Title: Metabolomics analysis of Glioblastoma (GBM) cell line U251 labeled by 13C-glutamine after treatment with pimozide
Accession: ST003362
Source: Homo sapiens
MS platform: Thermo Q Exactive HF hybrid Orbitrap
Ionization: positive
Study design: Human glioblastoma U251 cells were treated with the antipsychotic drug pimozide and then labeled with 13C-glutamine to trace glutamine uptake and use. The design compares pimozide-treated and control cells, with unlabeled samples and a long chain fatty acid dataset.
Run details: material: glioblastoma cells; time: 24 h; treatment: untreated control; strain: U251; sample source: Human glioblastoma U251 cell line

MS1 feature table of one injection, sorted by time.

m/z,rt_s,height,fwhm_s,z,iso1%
401.178,565,1.7e5,70,-,-
419.192,565,2.9e5,8,-,-
375.140,565,1.6e5,57,-,-
361.125,565,4.3e5,114,-,-
301.104,567,2.3e5,84,-,-
100.075,568,1.0e6,5,1,6
157.141,569,2.6e5,21,-,-
158.012,569,6.5e5,53,1,7
181.028,570,2.3e5,51,-,-
177.007,571,6.4e5,60,-,-
116.986,571,4.4e5,53,-,-
204.227,574,6.4e5,125,-,-
218.033,574,3.9e5,63,-,-
180.978,574,1.5e5,48,-,-
168.123,575,8.4e5,22,-,-
189.052,575,2.1e5,14,-,-
218.138,576,2.5e5,31,-,-
419.193,577,1.6e5,2,-,-
188.175,578,1.1e6,5,1,9
112.112,578,2.4e5,113,-,-
206.084,579,2.3e5,4,-,-
419.193,579,1.7e5,2,-,-
148.042,579,1.6e5,3,-,-
100.075,581,3.8e5,5,-,-
130.134,582,5.8e5,6,-,-
137.096,583,3.6e5,26,-,-
235.184,583,2.5e5,4,-,-
175.985,588,6.3e5,9,-,-
159.970,589,4.5e5,9,-,-
200.996,589,5.4e5,9,-,-
157.974,589,1.2e6,9,1,5
177.980,589,2.7e5,9,-,-
419.192,590,1.9e5,18,-,-
295.114,593,1.7e5,79,-,-
280.128,596,2.1e5,3,-,-
208.133,597,2.7e5,19,-,-
401.178,598,1.5e5,4,-,-
234.181,600,6.9e5,5,-,-
199.127,603,3.0e5,6,-,-
173.128,604,7.6e5,7,-,-
298.187,604,6.1e5,4,-,-
341.156,604,3.5e5,131,-,-
313.162,604,2.3e5,145,-,-
385.183,604,3.4e5,134,-,-
239.175,604,1.8e5,3,-,-
399.198,605,2.0e5,80,-,-
200.998,605,1.6e5,6,-,-
336.250,605,1.9e5,110,-,-
417.209,605,1.7e5,9,-,-
351.183,605,1.6e5,10,-,-
471.220,605,1.6e5,12,-,-
403.194,605,4.6e5,86,-,-
393.223,605,1.9e5,6,-,-
397.183,605,1.8e5,103,-,-
371.167,605,1.7e5,53,-,-
533.256,605,1.5e5,3,-,-
387.198,605,1.4e5,84,-,-
401.179,605,2.0e5,24,-,-
548.268,605,2.2e5,5,-,-
122.096,606,3.3e5,38,-,-
171.101,606,2.2e5,106,-,-
502.226,606,2.2e5,5,-,-
187.144,606,1.5e5,16,-,-
209.102,606,1.4e5,6,-,-
184.097,606,6.0e5,3,-,-
90.055,606,2.1e5,4,-,-
473.235,606,1.6e5,7,-,-
504.241,606,1.5e5,2,-,-
414.232,606,1.5e5,4,-,-
196.126,606,1.2e6,17,-,-
419.192,606,3.6e5,7,-,-
490.227,606,2.9e5,5,-,-
380.227,606,2.3e5,5,-,-
410.238,606,2.0e5,4,-,-
576.262,606,1.6e5,2,-,-
398.237,606,1.5e5,3,-,-
483.191,606,3.8e5,2,1,13
477.181,606,3.2e5,2,-,-
354.211,606,2.0e5,3,-,-
381.223,606,1.6e5,7,-,-
72.927,606,1.6e5,2,-,-
396.222,606,1.5e5,2,-,-
76.993,606,2.0e5,2,-,-
493.225,606,1.8e5,3,-,-
314.268,606,1.5e5,1,-,-
324.201,606,2.2e5,5,-,-
292.175,607,2.3e5,9,1,17
564.261,607,2.1e5,4,1,23
264.082,607,2.2e5,5,-,-
177.112,607,1.9e5,16,-,-
392.227,607,1.7e5,5,-,-
233.078,607,3.6e5,16,-,-
477.230,607,3.2e5,5,-,-
280.175,607,1.9e5,7,-,-
197.127,607,1.8e5,15,-,-
439.264,607,1.7e5,5,-,-
345.151,607,7.5e5,109,-,-
415.195,607,3.4e5,34,-,-
459.223,607,2.8e5,42,-,-
431.190,607,2.6e5,4,-,-
133.086,607,2.6e5,17,-,-
483.991,607,2.6e5,64,-,-
489.231,607,2.3e5,6,-,-
443.224,607,2.1e5,108,-,-
433.204,607,1.5e5,6,-,-
338.217,607,1.5e5,5,-,-
421.254,607,1.6e5,14,-,-
231.084,608,3.9e5,23,-,-
103.123,609,2.0e5,6,-,-
86.096,609,1.8e5,5,-,-
130.065,611,2.5e5,3,-,-
146.155,612,2.6e5,29,-,-
192.138,614,4.7e5,31,-,-
297.130,614,2.0e5,32,-,-
329.156,614,7.6e5,136,-,-
269.136,615,3.1e5,172,-,-
148.112,615,3.3e5,17,-,-
233.158,616,1.8e5,4,-,-
182.078,616,1.7e5,4,-,-
287.147,616,1.6e5,32,-,-
173.128,617,5.5e5,5,-,-
267.120,620,3.2e5,31,-,-
157.083,621,7.5e5,23,-,-
343.115,623,1.5e5,30,-,-
236.167,624,2.5e5,4,-,-
255.120,624,1.5e5,30,-,-
211.094,625,2.5e5,30,-,-
253.104,625,1.8e5,31,-,-
271.115,625,8.8e5,31,1,13
295.114,625,1.5e5,31,-,-
197.078,626,2.4e5,30,-,-
209.078,626,1.7e5,30,-,-
287.089,626,5.7e5,30,-,-
301.104,626,2.3e5,30,-,-
401.179,626,1.4e5,13,-,-
357.130,629,2.0e5,31,-,-
176.074,629,1.9e5,6,-,-
175.086,631,4.7e5,3,1,14
104.070,632,1.7e5,32,-,-
164.091,635,2.0e5,47,-,-
143.118,635,1.5e5,14,-,-
184.169,636,2.7e5,24,-,-
183.061,637,3.8e5,43,-,-
61.028,637,4.1e5,194,-,-
203.057,638,3.7e5,41,-,-
179.040,639,4.1e5,38,1,15
119.019,639,5.0e5,38,-,-
144.032,639,5.8e5,38,-,-
160.045,639,5.1e5,40,-,-
204.053,639,3.3e5,40,-,-
143.019,639,8.0e5,28,-,-
186.042,639,6.4e5,31,1,8
126.022,639,3.6e5,31,-,-
125.024,639,3.2e5,28,-,-
162.030,640,2.1e5,32,-,-
143.035,641,4.9e5,39,1,11
225.072,641,2.1e5,44,-,-
166.052,641,3.6e5,34,-,-
221.050,641,3.2e5,36,-,-
203.040,641,4.0e5,30,-,-
82.537,642,3.6e5,30,-,-
101.008,642,7.4e5,34,-,-
451.300,642,2.1e5,7,1,24
361.232,642,1.6e5,13,-,-
90.110,643,1.0e6,9,-,-
82.998,643,1.6e5,26,-,-
90.104,643,1.9e5,9,-,-
395.274,643,3.3e5,7,-,-
407.274,643,2.8e5,6,1,20
411.269,643,2.3e5,8,1,21
481.311,643,1.5e5,6,-,-
469.311,644,2.0e5,6,-,-
423.269,644,2.6e5,11,-,-
349.232,644,1.6e5,11,-,-
163.027,645,2.2e5,34,-,-
270.154,645,1.6e5,8,-,-
167.048,645,3.6e5,30,1,6
157.170,645,5.2e5,8,-,-
136.112,648,3.3e5,35,-,-
159.091,649,3.1e5,4,-,-
146.060,649,2.3e5,3,-,-
261.144,649,2.0e5,3,-,-
227.079,650,1.6e5,3,-,-
262.134,651,1.9e5,6,-,-
244.066,651,1.6e5,25,-,-
135.101,652,2.4e5,4,-,-
270.191,652,1.6e5,6,-,-
297.201,653,2.1e5,6,-,-
277.104,653,4.2e5,6,1,14
253.128,658,2.1e5,6,-,-
102.091,658,7.9e5,4,1,5
275.110,658,2.3e5,7,-,-
270.154,658,2.9e5,7,-,-
148.112,659,4.7e5,19,-,-
287.089,665,5.2e5,38,1,13
261.144,665,3.0e5,3,1,12
207.112,665,8.4e5,6,-,-
214.050,671,3.2e5,4,-,-
144.065,671,3.7e5,4,-,-
233.102,671,2.8e5,3,-,-
